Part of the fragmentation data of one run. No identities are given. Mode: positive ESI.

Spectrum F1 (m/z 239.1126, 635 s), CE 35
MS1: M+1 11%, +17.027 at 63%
strong (>30%): 162.918 194.014 197.966 210.992 216.059 221.192 222.887
medium (5-30%): 133.109 152.171 154.983 170.973 192.850 202.138 202.922

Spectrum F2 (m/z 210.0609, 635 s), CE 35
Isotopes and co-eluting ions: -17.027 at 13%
strong (>30%): 192.935
medium (5-30%): 175.040

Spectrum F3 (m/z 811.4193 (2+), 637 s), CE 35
strong (>30%): 680.057 736.373 737.094 788.143 1164.542
medium (5-30%): 665.834 666.771 680.963 722.643 793.196 1065.482 1165.541 1221.574 1222.508

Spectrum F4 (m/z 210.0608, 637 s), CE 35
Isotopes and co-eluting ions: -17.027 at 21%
strong (>30%): 192.917
medium (5-30%): 175.045

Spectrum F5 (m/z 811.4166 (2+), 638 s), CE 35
strong (>30%): 680.076 736.589
medium (5-30%): 665.894 666.614 681.009 722.610 737.515 787.851 788.597 793.650 1065.507 1164.585 1165.574 1221.567

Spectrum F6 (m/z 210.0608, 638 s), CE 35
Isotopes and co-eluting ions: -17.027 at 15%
strong (>30%): 192.894
medium (5-30%): 174.965

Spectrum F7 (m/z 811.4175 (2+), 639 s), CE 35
strong (>30%): 680.076 736.589
medium (5-30%): 665.800 666.492 681.023 722.353 723.128 737.501 788.131 793.555 1065.525 1164.523 1165.531 1221.605

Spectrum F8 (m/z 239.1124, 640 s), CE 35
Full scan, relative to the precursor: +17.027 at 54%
strong (>30%): 163.004 194.053 197.922 221.079
medium (5-30%): 133.166 153.078 155.065 166.999 168.147 169.116 193.096 202.980 210.999 223.028

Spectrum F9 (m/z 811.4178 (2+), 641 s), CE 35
strong (>30%): 680.126 736.399 737.074 788.120
medium (5-30%): 666.040 681.073 722.627 793.231 794.051 801.673 1065.506 1164.554 1165.605 1221.492

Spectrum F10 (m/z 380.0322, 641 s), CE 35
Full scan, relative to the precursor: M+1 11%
strong (>30%): 311.888
weak (<5%): 335.966

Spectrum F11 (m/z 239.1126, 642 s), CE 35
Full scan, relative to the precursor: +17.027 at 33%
strong (>30%): 162.883 181.234 194.056 197.171 197.938 218.112 221.038 223.042
medium (5-30%): 167.026 169.136 193.095 195.065 203.061 229.856

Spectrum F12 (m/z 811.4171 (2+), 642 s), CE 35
strong (>30%): 680.049 736.575
medium (5-30%): 665.826 666.469 680.949 722.688 737.550 788.181 793.128 801.776 1065.470 1164.517 1165.546 1221.680

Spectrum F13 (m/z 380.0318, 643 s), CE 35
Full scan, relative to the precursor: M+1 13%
strong (>30%): 311.933
medium (5-30%): 335.896

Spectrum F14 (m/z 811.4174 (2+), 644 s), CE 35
strong (>30%): 680.066 736.588
medium (5-30%): 666.126 681.047 722.611 737.506 788.115 789.036 793.196 801.683 1065.439 1164.545 1165.591 1221.580

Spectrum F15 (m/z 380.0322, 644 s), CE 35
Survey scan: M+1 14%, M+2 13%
strong (>30%): 311.873
weak (<5%): 335.914

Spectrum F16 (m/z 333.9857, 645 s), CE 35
strong (>30%): 205.140 287.357 288.087 292.887 315.176 316.054 324.994
medium (5-30%): 202.046 223.140 256.948 258.962 271.909 288.981 290.029

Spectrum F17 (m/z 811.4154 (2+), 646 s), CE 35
strong (>30%): 680.046 736.419 737.177
medium (5-30%): 666.093 681.022 722.634 787.766 788.578 793.285 801.752 1065.491 1164.530 1165.595 1221.608

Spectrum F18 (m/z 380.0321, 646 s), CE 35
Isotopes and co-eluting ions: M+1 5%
strong (>30%): 311.993
medium (5-30%): 311.243 335.954
weak (<5%): 310.057

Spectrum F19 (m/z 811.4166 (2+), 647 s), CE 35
strong (>30%): 680.119 736.583
medium (5-30%): 666.077 681.097 723.118 737.658 788.085 789.029 793.566 801.758 1065.491 1164.557 1165.580 1221.584

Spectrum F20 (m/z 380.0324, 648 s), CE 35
strong (>30%): 312.012
medium (5-30%): 311.218 335.995
weak (<5%): 310.037

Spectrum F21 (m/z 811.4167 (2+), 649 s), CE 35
strong (>30%): 736.615
medium (5-30%): 666.063 679.869 680.550 722.603 737.565 788.102 793.257 794.100 802.109 1065.506 1164.606 1165.601 1221.590

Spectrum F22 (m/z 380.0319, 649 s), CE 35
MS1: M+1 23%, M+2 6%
strong (>30%): 312.004
medium (5-30%): 311.247 335.978
weak (<5%): 310.068

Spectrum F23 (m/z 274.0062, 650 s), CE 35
strong (>30%): 210.118 227.907 232.959 246.184 255.220 256.008
medium (5-30%): 149.167 201.183 214.231 217.147 230.039 234.220 253.025 258.881

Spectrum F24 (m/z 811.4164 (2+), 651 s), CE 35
strong (>30%): 736.612
medium (5-30%): 666.044 679.895 680.572 722.679 737.502 787.866 788.647 793.196 801.686 1065.477 1164.587 1165.564 1221.542

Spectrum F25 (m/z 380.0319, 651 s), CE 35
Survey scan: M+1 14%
strong (>30%): 311.906
weak (<5%): 335.936

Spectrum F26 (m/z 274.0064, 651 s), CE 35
strong (>30%): 228.111 230.025 232.964 246.120 255.271 256.184 258.962
medium (5-30%): 201.149 203.173 210.072 211.996 217.232 232.236 268.041

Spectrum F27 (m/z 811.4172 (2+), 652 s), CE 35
strong (>30%): 680.102 736.591
medium (5-30%): 665.779 666.528 681.017 722.333 723.068 737.498 788.124 793.199 1065.466 1164.583 1165.601 1221.477

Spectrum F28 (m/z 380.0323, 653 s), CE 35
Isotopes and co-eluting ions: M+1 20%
strong (>30%): 312.010
medium (5-30%): 310.090 311.187 336.048

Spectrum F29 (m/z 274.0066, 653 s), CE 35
strong (>30%): 228.157 229.971 256.005 259.084 265.283
medium (5-30%): 202.213 203.069 210.017 212.066 216.043 231.034 232.984 246.145 255.142

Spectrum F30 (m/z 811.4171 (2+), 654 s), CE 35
strong (>30%): 680.114 736.609
medium (5-30%): 666.543 681.046 722.394 723.118 737.532 788.159 793.093 801.708 1065.441 1164.562 1165.541 1221.564

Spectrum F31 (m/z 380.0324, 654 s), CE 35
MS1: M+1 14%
strong (>30%): 311.915
weak (<5%): 335.986

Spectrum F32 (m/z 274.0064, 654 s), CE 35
strong (>30%): 228.063 229.967 232.969 246.077 255.844 259.118
medium (5-30%): 121.139 194.151 212.178 231.840 251.018 258.324 263.899 265.329

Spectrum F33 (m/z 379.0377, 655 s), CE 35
strong (>30%): 309.987 310.975

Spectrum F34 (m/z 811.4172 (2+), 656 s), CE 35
strong (>30%): 680.088 736.603
medium (5-30%): 665.815 680.975 722.354 723.136 737.466 787.859 788.583 793.111 801.673 1164.488 1165.559 1221.601

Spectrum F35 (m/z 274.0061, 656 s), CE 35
strong (>30%): 212.141 228.122 229.896 233.041 246.120 256.184 264.893
medium (5-30%): 175.154 199.238 202.117 203.144 203.896 259.121 272.075

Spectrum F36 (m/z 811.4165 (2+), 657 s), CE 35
strong (>30%): 680.071 736.594
medium (5-30%): 666.131 681.007 722.327 723.102 737.547 788.071 793.253 801.693 1065.475 1164.498 1165.557 1221.630

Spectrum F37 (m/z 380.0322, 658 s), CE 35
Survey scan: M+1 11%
strong (>30%): 311.936
medium (5-30%): 336.034

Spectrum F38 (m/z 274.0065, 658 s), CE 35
strong (>30%): 227.924 233.045 246.173 255.290 256.050 258.984
medium (5-30%): 173.043 186.122 199.150 209.913 217.035 218.147 231.881 257.924

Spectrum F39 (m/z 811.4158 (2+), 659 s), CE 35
strong (>30%): 736.578
medium (5-30%): 666.079 679.871 680.560 722.645 737.491 788.075 1065.512 1164.550 1165.534 1221.603
weak (<5%): 793.279 794.014 801.731

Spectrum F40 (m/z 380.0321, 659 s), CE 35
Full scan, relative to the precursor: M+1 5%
strong (>30%): 311.935
weak (<5%): 335.938

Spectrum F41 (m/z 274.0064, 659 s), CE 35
strong (>30%): 210.014 228.041 229.970 233.027 246.073 255.984 258.912
medium (5-30%): 95.130 177.042 218.191 247.050 253.300 255.246 260.967

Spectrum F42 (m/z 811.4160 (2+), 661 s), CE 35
strong (>30%): 680.115 736.590
medium (5-30%): 665.766 666.526 681.010 722.663 737.561 788.184 793.559 801.663 1065.434 1164.580 1165.547 1221.565

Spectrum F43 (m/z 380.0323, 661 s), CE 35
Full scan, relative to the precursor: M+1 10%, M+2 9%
strong (>30%): 311.993
medium (5-30%): 311.138 335.983
weak (<5%): 310.077

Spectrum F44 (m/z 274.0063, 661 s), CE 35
strong (>30%): 228.062 246.166 255.234 256.002 258.082
medium (5-30%): 163.203 189.158 201.128 212.131 217.106 230.090 233.176 242.174 259.083

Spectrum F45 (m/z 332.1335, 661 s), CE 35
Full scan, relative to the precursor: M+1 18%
strong (>30%): 314.133
medium (5-30%): 152.187 170.147

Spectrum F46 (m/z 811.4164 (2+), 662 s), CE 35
strong (>30%): 680.132 736.656
medium (5-30%): 666.094 681.190 722.642 737.556 788.084 793.226 794.117 801.788 1065.527 1164.562 1165.513 1221.462

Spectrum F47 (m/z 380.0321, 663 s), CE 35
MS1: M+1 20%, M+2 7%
strong (>30%): 311.844
weak (<5%): 336.059

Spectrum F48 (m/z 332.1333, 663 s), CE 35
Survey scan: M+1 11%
strong (>30%): 314.134
medium (5-30%): 152.158 170.163

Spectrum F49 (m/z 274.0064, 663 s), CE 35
strong (>30%): 211.994 227.988 230.060 232.917 245.973 255.257 256.013 258.916
medium (5-30%): 145.101 163.145 203.212 217.004 244.064 253.824

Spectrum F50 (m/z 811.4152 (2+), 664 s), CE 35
strong (>30%): 680.098 736.566
medium (5-30%): 665.998 680.975 722.598 737.505 788.104 789.068 793.176 801.712 1065.483 1164.519 1165.605 1221.550

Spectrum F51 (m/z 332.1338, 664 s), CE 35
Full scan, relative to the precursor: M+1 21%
strong (>30%): 314.099
medium (5-30%): 152.099 170.055

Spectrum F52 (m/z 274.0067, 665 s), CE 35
strong (>30%): 228.055 230.124 232.954 246.060 256.243
medium (5-30%): 168.113 201.149 202.101 207.076 212.153 217.172 218.236 258.158 258.966

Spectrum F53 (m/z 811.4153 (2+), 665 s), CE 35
strong (>30%): 680.053 736.564
medium (5-30%): 666.067 681.022 722.654 737.551 788.060 793.079 794.067 801.704 1065.459 1164.561 1165.555 1221.621

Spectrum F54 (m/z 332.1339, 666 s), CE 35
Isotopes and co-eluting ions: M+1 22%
strong (>30%): 314.100
medium (5-30%): 152.054 170.181
weak (<5%): 108.131 136.092

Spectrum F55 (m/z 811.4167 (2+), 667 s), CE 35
strong (>30%): 680.098 736.565
medium (5-30%): 666.060 681.026 722.570 737.555 787.825 788.562 793.249 801.753 1065.444 1164.570 1165.547 1221.536

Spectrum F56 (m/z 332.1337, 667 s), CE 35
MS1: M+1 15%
strong (>30%): 314.164
medium (5-30%): 152.095 170.204

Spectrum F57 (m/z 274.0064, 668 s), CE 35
strong (>30%): 228.105 246.088 255.191 256.045
medium (5-30%): 163.176 201.907 210.171 217.088 229.927 232.153 233.034 250.840 258.008 259.056

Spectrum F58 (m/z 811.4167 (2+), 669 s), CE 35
strong (>30%): 680.057 736.572
medium (5-30%): 666.137 681.008 722.616 737.531 788.141 793.207 1065.464 1066.473 1164.659 1165.584 1221.536 1222.578

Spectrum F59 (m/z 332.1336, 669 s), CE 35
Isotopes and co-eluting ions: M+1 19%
strong (>30%): 314.155
medium (5-30%): 152.106 170.171
weak (<5%): 108.136

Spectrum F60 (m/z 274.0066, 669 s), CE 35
strong (>30%): 201.884 228.040 230.085 232.989 246.006 255.774
medium (5-30%): 212.043 214.057 232.284 243.914 253.841 258.139 258.947 265.039

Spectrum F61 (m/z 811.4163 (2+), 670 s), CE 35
strong (>30%): 736.610
medium (5-30%): 665.909 666.533 679.826 680.510 722.601 737.400 788.050 793.273 801.753 1065.580 1164.503 1165.497 1166.648

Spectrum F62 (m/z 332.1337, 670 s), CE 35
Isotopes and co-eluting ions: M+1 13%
strong (>30%): 314.166
medium (5-30%): 152.093 170.207
weak (<5%): 108.089

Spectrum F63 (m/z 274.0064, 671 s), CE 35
strong (>30%): 228.079 229.883 233.085 246.157 255.243 256.113
medium (5-30%): 121.031 173.226 189.224 203.171 210.095 231.164 232.096 258.836

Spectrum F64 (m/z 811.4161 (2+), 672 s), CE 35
strong (>30%): 736.600
medium (5-30%): 666.037 679.842 680.543 723.049 727.855 737.517 788.041 789.038 793.207 1065.518 1164.526 1165.497 1221.512

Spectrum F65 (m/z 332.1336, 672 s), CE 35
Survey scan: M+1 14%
strong (>30%): 314.096
medium (5-30%): 152.078 170.069

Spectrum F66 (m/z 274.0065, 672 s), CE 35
strong (>30%): 227.985 229.929 232.028 233.069 246.057 250.793 256.294 257.131 265.162
medium (5-30%): 210.135 216.125 216.947 244.054 259.020

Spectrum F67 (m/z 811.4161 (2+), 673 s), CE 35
strong (>30%): 680.087 736.296 737.047 1164.590
medium (5-30%): 665.787 681.096 722.712 788.102 792.966 794.053 801.707 1065.482 1165.668 1221.576

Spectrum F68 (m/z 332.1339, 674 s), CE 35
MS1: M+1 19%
strong (>30%): 314.148
medium (5-30%): 152.083 170.094
weak (<5%): 108.069

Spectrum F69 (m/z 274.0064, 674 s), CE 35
strong (>30%): 210.132 228.119 230.021 232.973 246.055 255.269 256.120
medium (5-30%): 199.100 211.881 229.189 231.062 251.966 259.160 264.926

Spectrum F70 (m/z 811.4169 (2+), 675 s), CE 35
strong (>30%): 680.116 736.553
medium (5-30%): 665.741 666.503 681.062 722.328 723.106 737.473 788.093 793.271 801.665 1065.471 1164.508 1165.548

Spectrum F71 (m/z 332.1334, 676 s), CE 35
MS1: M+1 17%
strong (>30%): 314.126
medium (5-30%): 152.143 170.178
weak (<5%): 108.108

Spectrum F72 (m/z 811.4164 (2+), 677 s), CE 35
strong (>30%): 679.784 680.518 736.319 737.007
medium (5-30%): 666.087 722.612 787.797 788.539 793.236 1065.454 1164.563 1165.589 1221.517 1222.566

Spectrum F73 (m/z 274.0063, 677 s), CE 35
strong (>30%): 202.103 211.960 227.972 230.064 232.911 246.053 256.095 259.015 264.734
medium (5-30%): 172.164 210.177 231.171 231.960 257.233

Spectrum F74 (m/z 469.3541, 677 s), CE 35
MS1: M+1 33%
strong (>30%): 423.047 450.936
medium (5-30%): 321.018 337.016 365.074 375.311 377.913 397.015 421.980 424.006 427.780 443.436 453.059 454.148

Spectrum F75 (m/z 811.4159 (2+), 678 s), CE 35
strong (>30%): 736.588
medium (5-30%): 666.097 679.811 680.522 722.651 737.493 787.854 788.587 793.150 801.825 1065.461 1164.531 1165.542 1221.553

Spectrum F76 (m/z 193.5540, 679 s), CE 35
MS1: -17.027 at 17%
strong (>30%): 147.054 149.088 152.050 175.087 175.945 176.942 177.967
medium (5-30%): 117.005 133.015 137.174 151.169 153.018 161.083 179.045

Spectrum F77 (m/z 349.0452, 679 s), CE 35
strong (>30%): 231.914 303.123 331.090
medium (5-30%): 136.136 172.172 232.945 243.017 258.714 260.128 262.833 289.100 302.120 304.234 305.023

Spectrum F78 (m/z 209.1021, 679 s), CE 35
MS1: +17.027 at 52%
strong (>30%): 191.068 192.005 193.109
medium (5-30%): 163.089 181.226
weak (<5%): 152.966 167.104 168.003 177.009 188.111 194.072

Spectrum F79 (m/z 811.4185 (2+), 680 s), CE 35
strong (>30%): 679.864 680.524 736.379 737.167
medium (5-30%): 666.062 722.641 788.051 788.948 793.205 801.663 1065.554 1164.537 1165.568 1221.582

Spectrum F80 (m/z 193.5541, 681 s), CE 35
strong (>30%): 146.966 149.061 151.990 175.018 175.952 176.967 177.970
medium (5-30%): 133.115 137.099 150.054 152.922 161.165 165.019 170.207

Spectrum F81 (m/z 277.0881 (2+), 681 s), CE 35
strong (>30%): 189.154 210.998 217.004 231.002 235.244 259.046
medium (5-30%): 129.064 155.024 175.034 187.095 199.020 201.136 205.016 248.894

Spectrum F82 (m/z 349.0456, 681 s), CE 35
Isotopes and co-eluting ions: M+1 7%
strong (>30%): 136.118 232.011 247.143 302.308 303.087 331.137
medium (5-30%): 137.181 244.769 263.135 283.087 290.211 291.150 301.151 304.127

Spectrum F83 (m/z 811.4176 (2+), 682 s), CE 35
strong (>30%): 680.076 736.598
medium (5-30%): 666.074 680.998 722.360 723.069 737.522 788.109 793.576 801.772 1065.507 1164.510 1165.535 1221.540

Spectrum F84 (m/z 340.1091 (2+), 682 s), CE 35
strong (>30%): 235.856 316.977 471.083
medium (5-30%): 145.035 162.945 208.956 212.871 295.996 425.117
weak (<5%): 127.144 192.002 293.964 364.800 424.507

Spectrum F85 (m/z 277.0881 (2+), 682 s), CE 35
strong (>30%): 189.142 211.051 217.031 230.990 235.178
medium (5-30%): 129.197 143.100 155.085 171.080 187.113 199.072 201.138 213.016 258.956

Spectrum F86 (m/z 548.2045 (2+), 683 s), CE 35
strong (>30%): 340.079 397.448 451.763 467.383 468.627 493.499 502.077 504.025 530.686 535.981 572.448 583.505 682.705 683.748

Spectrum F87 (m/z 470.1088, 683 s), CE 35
strong (>30%): 424.042
medium (5-30%): 275.991 360.139 378.021
weak (<5%): 321.960 335.817

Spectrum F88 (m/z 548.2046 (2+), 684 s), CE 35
strong (>30%): 340.079 502.129 535.240 624.277 682.943
medium (5-30%): 399.886 413.969 415.357 446.194 455.371 472.670 521.821 533.661 583.209

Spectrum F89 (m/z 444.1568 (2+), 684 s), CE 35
strong (>30%): 339.862
medium (5-30%): 471.051
weak (<5%): 236.100 316.810 340.526

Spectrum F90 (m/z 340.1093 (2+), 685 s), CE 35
strong (>30%): 235.902 316.971 424.921 471.062
medium (5-30%): 145.029 162.903 208.848 212.930
weak (<5%): 127.129 192.079 293.956 295.907 365.017

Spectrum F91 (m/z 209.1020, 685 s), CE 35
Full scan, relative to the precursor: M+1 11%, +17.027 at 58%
strong (>30%): 191.029 192.032 193.033
medium (5-30%): 153.073 163.141 167.078 168.064 181.107 195.001
weak (<5%): 125.132 149.052 151.160 174.127 179.979

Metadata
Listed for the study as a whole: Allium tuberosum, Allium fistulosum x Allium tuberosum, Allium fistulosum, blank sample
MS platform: LTQ-FT (Thermo Fisher Scientific)
Run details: tissue: leaf; cultivar: Nakamidori; organism: Allium fistulosum x Allium tuberosum
Project: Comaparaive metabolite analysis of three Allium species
